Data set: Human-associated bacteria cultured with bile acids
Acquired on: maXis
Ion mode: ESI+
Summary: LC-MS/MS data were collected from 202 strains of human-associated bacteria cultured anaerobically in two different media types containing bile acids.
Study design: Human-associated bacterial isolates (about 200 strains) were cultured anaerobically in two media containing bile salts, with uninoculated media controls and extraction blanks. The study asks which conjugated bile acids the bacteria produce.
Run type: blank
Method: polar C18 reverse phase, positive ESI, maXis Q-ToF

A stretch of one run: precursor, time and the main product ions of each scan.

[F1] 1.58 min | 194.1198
189.8785 8
176.1502 5
172.9482 4
158.9310 10
151.0350 7
150.9388 13
144.9658 9
140.9818 8
136.9541 27
136.8646 4
136.0481 17
135.0436 100
128.9368 9
118.9437 9
111.9128 8
109.0586 7
109.0103 13
107.0495 91
100.9299 7
98.0587 5
90.8952 9
83.9521 10
82.9293 7

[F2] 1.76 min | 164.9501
141.9788 20
124.0869 9
123.0625 6
121.0255 11
118.0648 8
107.0440 8
103.0580 10
84.9596 100

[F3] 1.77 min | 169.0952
167.1165 5
131.9747 10
126.9643 10
117.9641 7
112.0857 10
102.9892 6
98.0595 9
89.9409 11
88.9069 9
84.9600 100

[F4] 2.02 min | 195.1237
178.9787 6
178.9291 12
176.1048 7
173.0130 10
172.9508 6
170.9346 5
165.0359 6
152.9028 6
151.1165 9
151.0083 8
140.9458 7
136.0460 7
135.0430 100
131.0745 6
129.9532 8
124.1109 8
119.9604 5
113.9646 7
108.0512 6
107.0506 20
103.0539 7
102.9529 6
98.0590 12
84.9600 6

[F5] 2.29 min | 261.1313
261.1302 100
235.9666 4
234.1306 13
222.8728 8
221.0748 7
215.1837 5
215.1229 5
211.9413 10
205.9266 6
202.0845 6
200.9964 6
199.9382 8
187.1081 6
187.0735 6
175.9023 8
175.0856 8
172.9435 8
169.9648 5
134.9911 9
133.0166 7
120.0792 7
110.9770 7
86.0945 8
81.0322 5

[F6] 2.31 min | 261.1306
261.1306 100
237.9383 6
212.9320 9
198.0416 8
174.0907 11
166.0025 11
155.1154 11
150.9871 10
135.0151 12
124.0381 9
123.0800 7
103.0553 7
84.9600 17

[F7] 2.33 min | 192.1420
192.1383 10
190.1071 14
181.0862 7
150.9323 6
149.0499 6
137.0902 10
135.0431 100
123.1197 9
109.9289 10
108.9265 8
108.9041 6
107.0495 51
106.0724 9
97.9582 10
86.9655 12

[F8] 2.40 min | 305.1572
305.1542 100
303.1293 8
284.8323 8
276.9523 6
268.9505 4
262.8882 8
258.8968 8
253.8820 4
238.8733 9
237.8854 7
191.1132 8
189.9698 11
188.9207 7
179.0813 5
176.9840 13
171.0318 8
168.8601 7
163.0858 8
159.1167 12
144.9196 8
143.0020 9
129.0982 7
115.9743 8
115.0052 9
84.9537 6
84.0791 14

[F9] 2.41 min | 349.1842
349.1861 100
320.8253 13
299.8435 8
251.0057 13
236.0270 10
214.0584 8
213.1234 11
207.1211 9
206.9621 9
182.0036 9
158.9832 10
158.0546 9
151.0900 10
149.0366 13
139.0082 11
138.0569 6
131.0889 13
117.9586 5
115.9566 7
84.0817 14
80.9474 7

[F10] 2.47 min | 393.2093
393.2096 100
356.8621 6
356.0633 7
346.8633 6
339.1678 11
315.0321 5
293.9932 7
290.0644 6
278.9367 8
268.9979 9
251.9945 5
251.1118 5
250.9189 7
249.9240 6
226.1586 7
215.9549 9
191.0294 5
190.9654 10
185.0137 5
180.1238 9
179.1175 10
177.0211 7
152.8919 7
149.0140 12
145.0144 6
140.0686 5
127.0843 4
97.9962 7

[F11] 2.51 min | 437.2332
437.2332 100
429.8006 7
425.8012 10
419.2094 7
393.8248 14
376.8401 8
366.8241 9
334.9368 8
326.0221 15
324.8405 9
321.9902 7
302.8337 6
291.0001 8
285.8875 10
268.9195 12
262.0991 8
244.0537 9
232.9435 8
214.9119 8
212.1141 7
187.9685 9
174.9943 13
162.0594 9
156.9818 10
152.0686 8
117.9588 8
115.9587 11
84.0800 10

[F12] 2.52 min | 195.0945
189.1599 7
182.9120 10
165.0185 6
163.0750 11
156.0438 9
154.0714 9
149.1107 11
147.9600 11
137.0713 11
136.0489 15
135.0436 100
122.0597 8
119.9032 13
108.0527 7
107.0476 78
101.9661 8
99.9863 10
95.0516 17
94.0725 7
92.9003 9
90.9451 12
84.9614 12
82.0670 10
79.0550 11
76.9251 6
75.0011 8

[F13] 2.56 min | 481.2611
481.2601 100
421.2120 6
407.0246 8
399.8118 7
397.0869 6
388.9945 6
370.7915 8
369.0096 12
362.7968 10
360.1250 7
336.8988 7
324.9580 11
324.8920 6
310.9120 7
297.2498 5
283.1044 6
268.8649 6
266.9971 8
231.1000 11
206.0965 7
200.8903 5
188.9180 7
182.0555 6
175.0509 6
167.0952 6
139.0880 8
136.0775 11
88.0788 10

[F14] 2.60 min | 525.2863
525.2922 100
443.7646 7
442.8482 4
409.0012 8
402.0929 4
370.3775 10
369.9797 5
357.2082 7
354.8062 9
348.8465 8
328.2234 5
296.8495 7
294.9382 9
284.1020 7
251.1622 12
250.1061 13
230.9291 7
228.0735 5
226.1528 7
169.0054 6
157.0153 7
132.0831 6
116.0720 9
98.9732 6

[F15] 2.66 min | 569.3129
569.3114 100
496.8588 6
491.1667 9
482.1674 8
455.0098 6
453.2439 6
448.9607 6
448.8263 4
410.9665 4
398.8652 7
375.0091 5
373.0625 8
345.9879 5
336.8341 6
332.9696 7
319.1226 9
315.1366 7
310.8795 5
287.1037 9
277.0068 8
246.9933 6
166.9535 6
155.1195 8
129.1018 6
126.0902 6
125.0570 9
105.9811 4
89.0621 11

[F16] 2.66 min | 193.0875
157.0169 5
154.9401 4
149.0811 4
141.9729 10
136.9907 10
135.0444 100
134.0443 4
111.0447 4
108.0526 6
107.0736 6
107.0478 34
90.9044 6

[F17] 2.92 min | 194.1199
194.1181 14
177.0121 7
175.9173 10
172.9516 5
160.9137 7
157.0188 10
153.0274 7
152.9007 7
152.0794 10
136.0477 17
136.0164 11
135.0441 100
130.8903 7
127.9540 10
109.9557 8
107.0484 14
98.0610 7
97.9737 14
77.0357 11

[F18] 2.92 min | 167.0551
167.0522 8
158.9726 4
153.0270 3
153.0108 3
152.0243 4
151.0244 15
138.9883 4
137.1070 4
136.0091 4
133.9817 5
133.0132 20
124.0884 4
123.9702 4
120.0823 11
116.9652 4
115.0036 3
109.0638 3
102.0454 3
98.9865 3
95.0772 4
84.9597 100
83.0605 3
76.9262 3
75.0256 3

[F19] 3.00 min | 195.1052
193.1441 4
186.9386 5
174.9687 10
168.9259 7
152.9066 5
141.9726 7
137.0489 6
136.0470 7
135.0442 100
133.9848 5
133.9698 6
124.1104 4
121.0523 8
118.9095 6
108.0515 6
107.0488 47
98.9748 8
98.0624 5
96.0489 5
85.9444 7
79.0542 9

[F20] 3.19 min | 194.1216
194.1199 24
180.9451 6
174.0013 6
157.0161 8
150.0522 6
146.9899 7
136.0899 5
136.0466 6
135.0443 100
113.9379 6
107.0480 20
96.9363 9

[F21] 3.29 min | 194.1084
192.1777 4
158.9316 6
152.9343 5
151.9350 3
141.0000 7
136.0459 12
135.0439 100
116.9108 3
113.9826 4
110.0251 5
107.9612 4
107.0485 50
104.9602 4
98.0584 6
95.0604 5
92.9021 4
90.9068 5
77.0374 5

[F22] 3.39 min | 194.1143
177.0161 6
135.0433 100
132.9272 5
108.0518 13
107.0496 48
84.9608 6
84.0849 4
83.0503 5
78.9974 7

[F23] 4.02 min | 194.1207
194.1179 9
188.9735 10
173.9663 6
165.1271 5
162.0762 7
150.1038 5
141.9489 7
137.0354 4
135.0439 100
132.9319 4
128.0605 5
119.0750 7
108.0533 7
107.0490 21
106.0701 5

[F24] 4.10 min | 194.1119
162.9688 5
152.0105 4
150.0957 6
148.9896 5
142.9300 4
135.0434 100
131.9262 6
125.9405 6
123.9618 6
118.9739 4
116.9973 4
116.9305 10
108.9528 5
108.0522 11
107.0508 36
79.0525 5

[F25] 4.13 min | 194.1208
175.9580 9
160.0230 7
148.1128 9
145.8972 5
145.0191 5
136.0506 14
135.1065 5
135.0439 100
127.9290 6
116.9988 9
108.9056 4
108.0563 6
107.0487 75
105.0676 7
99.0031 7
97.9666 6
80.9494 7

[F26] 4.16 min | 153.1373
153.1398 100
140.0134 9
135.0828 10
126.0418 8
125.9384 5
125.1080 11
118.0062 11
116.9314 8
111.0859 6
107.0171 10
107.0012 6
100.9442 9
98.0808 7
96.9370 7
92.9033 16
84.9584 7

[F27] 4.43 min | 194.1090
170.9634 6
162.9196 11
155.9205 7
154.9373 11
135.0442 95
135.0238 5
125.0563 9
107.0731 7
107.0482 100
105.0454 9

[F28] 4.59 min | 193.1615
188.9195 9
176.0683 7
153.0211 9
152.9681 9
136.0451 8
135.0442 100
133.0666 8
130.0686 13
125.9630 7
120.0780 6
115.0292 9
108.0518 7
107.0505 77

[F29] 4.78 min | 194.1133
194.1129 14
184.9359 4
180.9323 4
172.9598 3
163.0074 5
153.0034 9
144.0623 6
141.9275 5
136.0469 20
135.0447 100
131.0843 4
126.9320 6
118.9203 4
108.0524 11
107.0486 72
105.0685 5
100.9365 6
96.0421 5
95.0492 5
79.0530 5
78.9981 5

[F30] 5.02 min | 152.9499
108.0774 100
98.0852 86
92.9009 62
82.0645 95

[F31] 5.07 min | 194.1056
168.9104 3
148.0734 4
135.0693 4
135.0442 100
107.0500 31
90.9795 7
79.0534 5
78.0498 6

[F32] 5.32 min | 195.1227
169.9874 3
163.0318 5
150.8947 4
140.9501 3
138.9520 5
136.0465 15
135.0441 100
135.0016 4
131.9740 3
108.9606 5
107.0498 38
98.0590 5

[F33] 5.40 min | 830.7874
829.0154 8
770.9258 7
748.8130 10
745.0035 12
686.3326 8
654.7218 8
616.7437 7
597.1223 8
508.8969 9
506.9443 9
475.3271 8
475.0961 7
448.8499 16
443.2802 8
344.8838 8
339.0486 10
333.0399 9
330.8831 7
304.9056 7
291.0246 14
264.2687 10
244.9162 9
199.0731 8
197.0928 7
184.0737 100
183.9260 8
144.1230 7
124.9906 8

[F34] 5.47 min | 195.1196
179.9719 4
168.9047 4
141.0687 6
136.9555 5
135.0431 100
123.0885 6
108.0508 5
107.0489 25
79.0547 9

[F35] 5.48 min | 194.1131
183.0005 6
159.0906 6
154.0826 6
139.0052 5
135.0439 100
122.9865 8
108.9026 5
107.0759 8
107.0493 65
105.0682 7
98.9835 7

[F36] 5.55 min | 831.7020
767.9645 7
719.1915 7
697.9061 11
651.3682 9
634.8536 7
626.7127 8
584.9185 8
583.0610 8
553.8441 12
544.1166 7
529.9211 7
460.7186 8
438.7911 7
437.2030 15
436.7832 9
424.8940 11
310.9021 9
288.9198 7
288.0474 6
270.8617 8
226.1143 7
216.9428 7
197.0788 6
184.0744 100
179.0692 9
161.0171 12
128.9547 8
124.9974 8

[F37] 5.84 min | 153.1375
153.1409 100
98.0460 10

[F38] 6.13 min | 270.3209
256.2573 15
221.1109 16
213.1302 21
186.2197 100
158.1852 18
136.0789 12
98.0954 16
85.1023 23
85.0261 10
83.0202 19

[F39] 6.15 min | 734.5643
699.0872 7
666.1984 5
628.0403 8
600.9982 7
541.8912 5
522.8669 8
492.8511 6
490.8624 6
482.0374 5
442.9543 8
439.2444 8
437.1579 4
377.2427 5
374.9162 9
338.9790 6
338.9411 8
329.9303 7
326.9070 5
284.9225 6
278.2885 9
266.9149 6
264.9236 9
262.9019 9
226.9540 18
185.0758 13
184.0732 100
128.9539 13

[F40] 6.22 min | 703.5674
703.5688 5
660.8389 7
641.8435 6
619.0220 7
555.0276 6
518.3123 6
498.8979 6
488.2409 7
437.1932 7
403.0949 8
399.2050 5
386.8521 6
363.9550 9
350.9940 6
344.8274 7
310.8500 6
300.8994 7
277.8811 7
265.1085 9
236.9391 8
232.8474 8
226.9550 23
212.9988 12
185.0751 6
184.0730 100
158.9652 21
124.9949 6
85.1005 7

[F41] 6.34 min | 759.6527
727.9613 6
697.4813 7
688.6209 4
659.7111 5
657.1437 4
620.9306 4
573.4869 5
560.5768 4
484.8649 4
422.8900 5
374.9021 4
282.2738 4
282.0191 5
280.9173 4
240.8529 6
232.9293 5
226.9517 14
217.9210 5
209.0742 5
186.0765 10
185.0764 11
184.0734 100
158.9628 13
146.9834 7
139.0519 4
124.9978 6
121.0982 5
90.9771 6

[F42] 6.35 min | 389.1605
357.2053 5
325.0674 8
324.0854 19
323.0775 76
306.0658 6
305.0660 30
291.1860 7
289.0308 9
288.0551 16
287.0582 60
287.0248 5
271.0411 6
270.0767 7
257.1486 8
249.8138 3
249.0453 8
248.0483 14
247.0461 100
230.0402 23
229.0387 44
212.0258 14
211.0223 74
194.9318 8
184.8816 10
184.0734 7
173.9947 7
149.0238 15

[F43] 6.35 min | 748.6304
711.0324 5
710.9707 6
694.5394 4
678.9882 5
611.4141 5
604.5314 4
535.1176 4
476.9052 6
465.2546 4
414.7588 5
404.9126 4
397.2103 4
370.8815 6
341.2025 4
336.9311 3
295.0581 4
269.9404 4
264.9267 12
252.2698 6
240.9214 3
226.8743 4
206.1999 6
200.9500 11
186.0758 3
185.0752 4
184.0725 100
126.0541 4
98.9842 7

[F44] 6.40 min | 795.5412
795.5394 100
755.0226 8
735.5446 11
691.5273 9
671.4902 11
668.5221 12
617.1623 9
612.5758 10
611.0436 7
602.6385 9
595.9940 8
556.4845 8
542.5020 8
538.4842 8
524.8201 8
504.9483 9
438.2058 9
430.9165 7
345.9654 12
328.2174 8
185.1223 8
184.0748 63
175.0303 9
158.9622 11
140.0657 12
128.9549 11
121.1053 12
115.9627 9

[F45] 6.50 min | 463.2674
463.2653 100
461.3493 5
461.2845 7
432.8534 3
429.0652 7
420.1170 4
391.3558 6
391.2804 4
352.1505 5
346.7897 5
299.0612 4
218.9274 5
215.0918 5
214.9865 6
184.0750 8
182.8953 4
133.0866 5

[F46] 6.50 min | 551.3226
551.3192 100
549.3240 7
549.0122 8
548.8527 12
548.3771 8
515.7732 9
447.2834 7
435.2331 12
403.2443 13
378.8281 8
345.1507 7
340.2151 9
310.8318 13
264.9289 9
220.8657 10
207.0767 10
200.9508 15
184.2048 9
184.1488 11
158.9621 8

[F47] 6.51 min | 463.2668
463.2660 100
461.2433 6
411.3087 5
405.1665 5
403.2393 4
359.2161 4
350.2023 4
346.7955 6
341.0244 5
302.8554 5
272.1553 4
269.0897 4
215.0922 5
208.1027 6
206.0483 7
202.9941 6
171.0621 10
158.9670 7
140.0384 6
113.0234 7
86.0966 6

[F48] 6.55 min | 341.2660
341.2656 100
339.2564 8
321.2665 5
301.1458 9
265.1939 7
264.2713 7
254.0352 11
251.0917 9
231.1798 10
203.0281 10
198.1879 9
136.0031 8
125.1305 6
86.0965 10
80.9480 8

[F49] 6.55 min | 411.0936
411.0929 100
368.2065 3
355.2193 4
321.1650 3
296.9091 2
275.0494 4
264.2699 3
223.0903 4
206.1516 3
201.1614 3
189.0583 5
186.0791 3
184.8924 2
184.8718 4
184.0771 11
158.9626 3
153.0507 3
125.0021 3
90.9738 3

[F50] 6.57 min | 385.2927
385.2920 100
383.2710 4
355.0721 3
317.0660 3
301.6689 2
299.0693 9
281.0575 2
227.0438 3
225.0443 26
223.0644 15
223.0335 3
208.0288 1
207.0390 2
184.8899 1
167.0508 4
151.0241 2
95.0865 2
80.9474 3

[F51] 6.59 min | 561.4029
561.3948 100
559.3851 9
559.1910 6
544.2867 8
497.1834 10
494.2027 6
491.3362 7
455.7458 6
439.2583 8
437.2061 6
423.2401 7
390.8632 12
386.9990 8
376.2893 11
359.8682 6
323.2127 8
310.9241 7
264.8677 5
264.2603 8
245.0703 8
236.1721 10
227.9482 5
226.9499 17
200.1334 8
184.8927 7
158.9572 7
141.0973 5
96.0421 11
